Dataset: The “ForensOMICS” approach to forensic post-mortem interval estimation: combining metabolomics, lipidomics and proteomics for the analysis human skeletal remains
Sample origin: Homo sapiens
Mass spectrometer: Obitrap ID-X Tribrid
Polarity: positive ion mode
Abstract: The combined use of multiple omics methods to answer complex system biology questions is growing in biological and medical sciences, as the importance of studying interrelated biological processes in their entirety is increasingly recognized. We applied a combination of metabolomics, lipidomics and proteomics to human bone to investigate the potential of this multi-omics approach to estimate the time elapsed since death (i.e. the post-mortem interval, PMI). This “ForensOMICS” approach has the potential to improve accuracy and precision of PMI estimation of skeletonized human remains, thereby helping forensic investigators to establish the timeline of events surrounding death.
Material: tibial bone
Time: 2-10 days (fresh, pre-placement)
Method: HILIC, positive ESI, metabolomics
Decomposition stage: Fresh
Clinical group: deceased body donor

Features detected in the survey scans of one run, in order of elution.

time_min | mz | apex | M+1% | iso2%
9.15 | 601.9400 | 9.8e4 | - | -
9.15 | 652.4097 | 9.7e4 | - | -
9.15 | 535.3991 | 9.2e4 | 79 | -
9.15 | 835.5831 | 8.9e4 | - | -
9.15 | 470.2714 | 8.8e4 | - | -
9.15 | 665.4178 | 8.7e4 | 50 | -
9.15 | 660.4834 | 8.2e4 | - | -
9.15 | 562.2945 | 7.9e4 | - | -
9.15 | 406.2058 | 7.7e4 | - | -
9.15 | 228.0214 | 7.3e4 | - | -
9.15 | 704.3693 | 7.2e4 | - | -
9.15 | 143.0811 | 7.1e4 | - | -
9.15 | 687.4307 | 7.0e4 | 59 | -
9.15 | 399.2348 | 6.9e4 | - | -
9.15 | 784.4881 | 6.8e4 | - | -
9.15 | 365.0670 | 6.5e4 | - | -
9.15 | 777.5423 | 6.5e4 | - | -
9.15 | 259.1758 | 6.4e4 | - | -
9.15 | 537.6754 | 6.2e4 | - | -
9.15 | 338.1792 | 6.2e4 | - | -
9.15 | 282.9742 | 6.1e4 | - | -
9.16 | 182.0895 | 4.0e5 | - | -
9.16 | 380.1904 | 2.7e5 | 15 | -
9.16 | 350.1796 | 1.5e5 | - | -
9.16 | 281.1003 | 8.9e4 | - | -
9.16 | 160.1077 | 8.9e4 | - | -
9.16 | 477.2425 | 8.0e4 | - | -
9.16 | 358.2080 | 7.5e4 | - | -
9.16 | 759.3386 | 7.3e4 | - | -
9.16 | 312.1159 | 6.1e4 | - | -
9.17 | 350.9619 | 1.1e5 | - | -
9.17 | 260.9924 | 7.7e4 | - | -
9.17 | 184.9850 | 6.1e4 | - | -
9.20 | 426.1981 | 2.5e5 | 24 | -
9.20 | 520.2844 | 1.6e5 | 23 | -
9.20 | 504.2536 | 1.3e5 | - | -
9.20 | 422.1645 | 8.2e4 | - | -
9.20 | 498.3029 | 7.1e4 | - | -
9.21 | 117.1383 | 1.9e5 | - | -
9.21 | 343.1972 | 1.8e5 | 13 | -
9.21 | 369.2132 | 1.6e5 | - | -
9.21 | 335.1685 | 1.5e5 | - | -
9.21 | 814.0730 | 8.6e4 | - | -
9.21 | 712.3972 | 7.1e4 | - | -
9.21 | 313.1864 | 7.1e4 | - | -
9.21 | 631.3168 | 6.5e4 | - | -
9.21 | 165.0542 | 6.1e4 | - | -
9.21 | 130.0859 | 5.9e4 | - | -
9.22 | 182.0808 | 1.7e5 | - | -
9.22 | 226.0446 | 8.6e4 | - | -
9.22 | 188.1389 | 8.6e4 | - | -
9.23 | 712.0056 | 9.1e4 | - | -
9.23 | 563.0675 | 6.7e4 | - | -
9.23 | 372.2240 | 6.0e4 | - | -
9.23 | 858.0992 | 5.9e4 | - | -
9.24 | 324.1636 | 1.2e5 | - | -
9.25 | 264.1312 | 1.2e5 | - | -
9.25 | 231.1446 | 1.1e5 | - | -
9.26 | 314.1815 | 8.2e4 | - | -
9.26 | 217.1542 | 7.6e4 | - | -
9.26 | 432.2213 | 5.9e4 | - | -
9.27 | 242.1494 | 2.4e5 | 13 | -
9.27 | 400.2188 | 7.1e4 | 23 | -
9.28 | 362.1796 | 3.1e5 | 16 | -
9.28 | 433.2165 | 1.3e5 | 22 | -
9.28 | 411.2350 | 8.2e4 | - | -
9.28 | 643.4050 | 6.4e4 | - | -
9.29 | 340.1976 | 2.7e5 | 16 | -
9.30 | 748.5355 | 7.3e4 | - | -
9.32 | 196.1052 | 8.4e4 | - | -
9.32 | 463.2274 | 7.1e4 | 19 | -
9.35 | 245.1490 | 2.4e5 | 12 | -
9.35 | 169.1695 | 9.8e4 | - | -
9.35 | 139.1226 | 9.3e4 | - | -
9.35 | 523.2502 | 6.5e4 | - | -
9.37 | 497.2712 | 1.3e5 | - | -
9.37 | 143.0811 | 1.2e5 | - | -
9.37 | 524.2929 | 6.9e4 | - | -
9.38 | 513.2294 | 9.3e4 | 35 | -
9.38 | 213.1229 | 7.9e4 | - | -
9.38 | 129.1019 | 1.3e5 | - | -
9.39 | 243.1446 | 3.2e5 | 11 | -
9.39 | 214.1293 | 2.7e5 | 10 | 19
9.40 | 265.1265 | 4.0e5 | 11 | -
9.40 | 130.1586 | 3.3e5 | - | -
9.40 | 442.1927 | 2.4e5 | 22 | -
9.40 | 238.1156 | 1.4e5 | - | -
9.40 | 329.1812 | 1.1e5 | 16 | -
9.40 | 464.1747 | 6.7e4 | - | -
9.41 | 301.2339 | 3.1e5 | 14 | -
9.41 | 335.2182 | 1.6e5 | 26 | -
9.41 | 272.1710 | 7.5e4 | - | -
9.42 | 126.0546 | 2.4e5 | - | -
9.42 | 127.0862 | 7.8e4 | - | -
9.43 | 472.2760 | 6.6e4 | - | -
9.44 | 194.0895 | 3.1e5 | 7 | -
9.44 | 172.1076 | 1.8e5 | - | -
9.44 | 350.1794 | 1.7e5 | - | -
9.44 | 228.1336 | 1.5e5 | - | -
9.44 | 539.2448 | 1.2e5 | 31 | -
